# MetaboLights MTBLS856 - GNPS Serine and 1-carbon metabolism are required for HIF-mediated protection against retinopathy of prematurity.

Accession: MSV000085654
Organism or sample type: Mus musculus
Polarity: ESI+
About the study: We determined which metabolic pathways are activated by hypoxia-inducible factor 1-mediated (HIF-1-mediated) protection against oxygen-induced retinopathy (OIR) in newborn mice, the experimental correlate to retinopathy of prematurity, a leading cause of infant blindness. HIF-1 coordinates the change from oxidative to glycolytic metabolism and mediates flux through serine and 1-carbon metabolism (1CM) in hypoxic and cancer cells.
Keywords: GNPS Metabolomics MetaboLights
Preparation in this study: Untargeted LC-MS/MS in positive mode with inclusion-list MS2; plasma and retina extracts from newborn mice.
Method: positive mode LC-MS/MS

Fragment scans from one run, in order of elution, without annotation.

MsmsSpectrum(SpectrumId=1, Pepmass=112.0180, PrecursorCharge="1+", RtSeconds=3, peakList=[(88.004,100),(89.002,70),(97.009,29),(98.007,19)])

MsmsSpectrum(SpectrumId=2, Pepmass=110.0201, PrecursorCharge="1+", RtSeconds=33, peakList=[(77.999,3),(87.004,28),(88.004,100),(97.010,33)])

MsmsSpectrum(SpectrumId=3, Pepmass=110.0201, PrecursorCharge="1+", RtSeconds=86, peakList=[(77.999,6),(87.004,51),(88.004,100),(97.010,49)])

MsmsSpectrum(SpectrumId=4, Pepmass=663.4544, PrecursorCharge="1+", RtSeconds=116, peakList=[(57.070,24),(119.086,3),(147.117,3),(251.047,3),(307.110,3),(327.078,40),(328.081,3),(383.141,93),(384.144,10),(439.203,100),(440.207,14),(495.266,44),(496.270,7)])

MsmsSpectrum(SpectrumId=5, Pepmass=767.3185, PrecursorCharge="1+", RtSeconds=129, peakList=[(67.054,2),(69.070,1),(79.054,1),(81.070,2),(91.054,1),(95.086,2),(119.086,3),(222.091,2),(237.078,3),(250.086,11),(268.097,44),(269.100,4),(278.081,10),(296.092,100),(297.095,10),(307.108,6),(353.112,5)])

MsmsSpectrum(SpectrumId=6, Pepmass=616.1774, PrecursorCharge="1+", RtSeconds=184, peakList=[(497.145,1),(498.150,25),(499.153,4),(543.148,2),(556.169,2),(557.163,100),(558.167,19),(616.177,8)])

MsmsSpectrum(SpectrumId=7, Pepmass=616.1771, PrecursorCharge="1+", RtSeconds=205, peakList=[(498.150,21),(499.153,4),(543.148,2),(556.167,1),(557.163,100),(558.166,19),(616.176,8)])

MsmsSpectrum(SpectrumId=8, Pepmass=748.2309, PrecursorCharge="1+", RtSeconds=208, peakList=[(498.150,6),(499.151,1),(543.147,2),(556.168,1),(557.164,100),(558.167,20),(559.167,1),(616.177,40),(617.180,9)])

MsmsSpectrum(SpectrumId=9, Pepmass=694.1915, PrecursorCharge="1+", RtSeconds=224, peakList=[(498.150,8),(499.151,1),(543.148,2),(556.171,1),(557.164,100),(558.166,20),(616.177,27),(617.180,6)])

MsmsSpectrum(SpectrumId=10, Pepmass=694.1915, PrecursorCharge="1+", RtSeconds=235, peakList=[(498.150,9),(499.152,1),(543.145,2),(556.169,1),(557.164,100),(558.167,20),(616.177,28),(617.181,6)])

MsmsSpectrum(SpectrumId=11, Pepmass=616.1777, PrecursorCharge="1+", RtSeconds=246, peakList=[(498.150,24),(499.153,4),(543.148,2),(556.167,1),(557.163,100),(558.167,20),(616.177,9)])

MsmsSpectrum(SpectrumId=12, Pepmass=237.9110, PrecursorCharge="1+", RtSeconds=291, peakList=[(67.054,10),(125.015,100),(141.010,3),(149.015,1),(151.031,4),(152.026,8),(153.070,2),(154.077,3),(163.031,18),(165.010,4),(165.047,2),(179.062,60),(189.046,10),(191.062,1),(207.057,32),(220.089,44)])
